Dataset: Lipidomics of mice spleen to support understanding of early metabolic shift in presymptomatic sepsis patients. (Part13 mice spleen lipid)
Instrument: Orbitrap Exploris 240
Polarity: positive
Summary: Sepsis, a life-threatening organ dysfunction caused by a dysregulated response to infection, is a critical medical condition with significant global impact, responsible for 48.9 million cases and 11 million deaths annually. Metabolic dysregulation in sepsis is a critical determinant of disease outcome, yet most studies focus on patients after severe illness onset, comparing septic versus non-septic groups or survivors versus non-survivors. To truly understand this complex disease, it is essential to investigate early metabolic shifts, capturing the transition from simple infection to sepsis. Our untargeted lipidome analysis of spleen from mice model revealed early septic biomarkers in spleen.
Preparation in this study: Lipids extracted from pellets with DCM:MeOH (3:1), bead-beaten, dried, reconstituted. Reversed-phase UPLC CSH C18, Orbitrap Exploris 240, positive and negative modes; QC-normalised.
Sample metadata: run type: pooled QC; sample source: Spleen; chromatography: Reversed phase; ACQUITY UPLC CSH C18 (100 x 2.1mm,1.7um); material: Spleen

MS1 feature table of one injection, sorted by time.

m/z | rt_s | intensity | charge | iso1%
769.140 | 380 | 9.9e5 | 1 | 63
710.168 | 380 | 9.7e5 | - | -
862.215 | 380 | 8.1e5 | 1 | 83
877.160 | 380 | 6.5e5 | - | -
764.179 | 380 | 5.6e5 | - | -
890.575 | 380 | 4.7e5 | - | -
707.169 | 380 | 3.6e6 | - | -
801.161 | 380 | 2.3e6 | - | -
802.163 | 380 | 2.1e6 | 1 | 70
726.141 | 380 | 1.8e6 | 1 | 63
732.122 | 380 | 9.7e5 | - | -
926.253 | 380 | 8.4e5 | 1 | 82
748.258 | 380 | 8.2e5 | - | -
935.126 | 380 | 5.2e5 | - | -
768.553 | 381 | 2.3e6 | 1 | 52
629.193 | 381 | 1.4e6 | - | -
933.127 | 381 | 6.6e5 | - | -
857.129 | 382 | 1.6e6 | 1 | 82
740.547 | 382 | 1.0e6 | 1 | 44
954.241 | 382 | 9.1e5 | 1 | 85
804.551 | 382 | 8.1e5 | 1 | 57
681.473 | 382 | 7.7e5 | 1 | 61
818.211 | 382 | 5.1e5 | - | -
864.228 | 382 | 6.2e6 | 1 | 83
940.228 | 382 | 3.2e6 | 1 | 76
841.153 | 382 | 2.0e6 | 1 | 73
726.531 | 382 | 1.8e6 | 1 | 49
628.192 | 382 | 1.6e6 | - | -
990.214 | 382 | 1.1e6 | - | -
630.190 | 382 | 1.1e6 | 1 | 25
972.256 | 382 | 1.0e6 | 1 | 35
224.128 | 382 | 9.5e5 | - | -
917.147 | 382 | 6.6e5 | - | -
878.165 | 382 | 6.3e5 | 1 | 86
1044.277 | 382 | 6.3e5 | - | -
919.150 | 382 | 4.9e5 | 1 | 63
730.208 | 383 | 1.7e6 | - | -
731.209 | 383 | 1.4e6 | 1 | 60
934.128 | 383 | 5.7e5 | - | -
1015.248 | 384 | 1.0e6 | 1 | 78
1014.248 | 384 | 9.3e5 | - | -
986.216 | 384 | 3.7e6 | 1 | 81
648.254 | 385 | 1.1e6 | 1 | 55
450.431 | 386 | 6.8e5 | 1 | 38
647.145 | 386 | 9.7e5 | 1 | 50
654.247 | 387 | 2.7e6 | - | -
655.248 | 387 | 2.1e6 | - | -
656.246 | 387 | 1.5e6 | 1 | 36
804.264 | 387 | 7.4e5 | 1 | 58
856.585 | 387 | 6.3e5 | - | -
788.231 | 388 | 1.2e6 | 1 | 73
519.139 | 388 | 2.8e6 | 1 | 42
522.151 | 388 | 1.6e6 | 1 | 48
743.173 | 388 | 8.8e5 | 1 | 69
1063.215 | 389 | 4.8e5 | 1 | 80
892.257 | 390 | 4.1e6 | 1 | 88
871.569 | 390 | 5.8e5 | 1 | 78
805.160 | 390 | 4.9e5 | - | -
670.240 | 390 | 2.2e6 | 1 | 61
842.197 | 390 | 8.8e5 | - | -
521.137 | 390 | 8.3e5 | - | -
593.158 | 391 | 2.5e6 | 1 | 57
360.363 | 391 | 6.0e5 | - | -
765.524 | 391 | 2.7e6 | - | -
792.576 | 391 | 1.1e6 | 1 | 45
762.273 | 391 | 6.8e5 | - | -
775.549 | 391 | 6.0e5 | - | -
832.585 | 392 | 6.9e6 | 1 | 62
475.003 | 392 | 4.1e6 | - | -
476.003 | 392 | 2.3e6 | 1 | 46
716.228 | 392 | 2.0e6 | 1 | 63
684.203 | 392 | 1.8e6 | - | -
705.132 | 392 | 1.0e6 | - | -
614.160 | 392 | 9.5e5 | - | -
740.559 | 392 | 7.3e5 | - | -
524.098 | 392 | 7.0e5 | 1 | 52
791.121 | 392 | 6.7e5 | 1 | 66
618.153 | 392 | 4.7e5 | - | -
655.195 | 393 | 4.8e6 | 1 | 59
727.235 | 393 | 1.8e6 | - | -
554.176 | 393 | 1.6e6 | - | -
711.166 | 393 | 1.6e6 | 1 | 56
746.219 | 393 | 6.8e5 | - | -
239.095 | 393 | 5.6e5 | - | -
673.242 | 393 | 5.0e5 | - | -
769.140 | 393 | 2.3e6 | 1 | 54
567.069 | 393 | 6.2e5 | - | -
758.276 | 394 | 6.2e6 | 1 | 66
612.164 | 394 | 2.9e6 | 1 | 40
704.131 | 394 | 2.4e6 | - | -
704.147 | 394 | 2.3e6 | - | -
203.086 | 394 | 2.0e6 | - | -
523.098 | 394 | 1.3e6 | - | -
702.149 | 395 | 3.3e6 | - | -
418.995 | 395 | 7.7e5 | - | -
763.182 | 395 | 5.3e5 | - | -
759.588 | 397 | 6.9e6 | 1 | 43
764.521 | 397 | 4.0e6 | - | -
742.562 | 397 | 1.5e6 | 1 | 46
629.195 | 397 | 1.3e6 | - | -
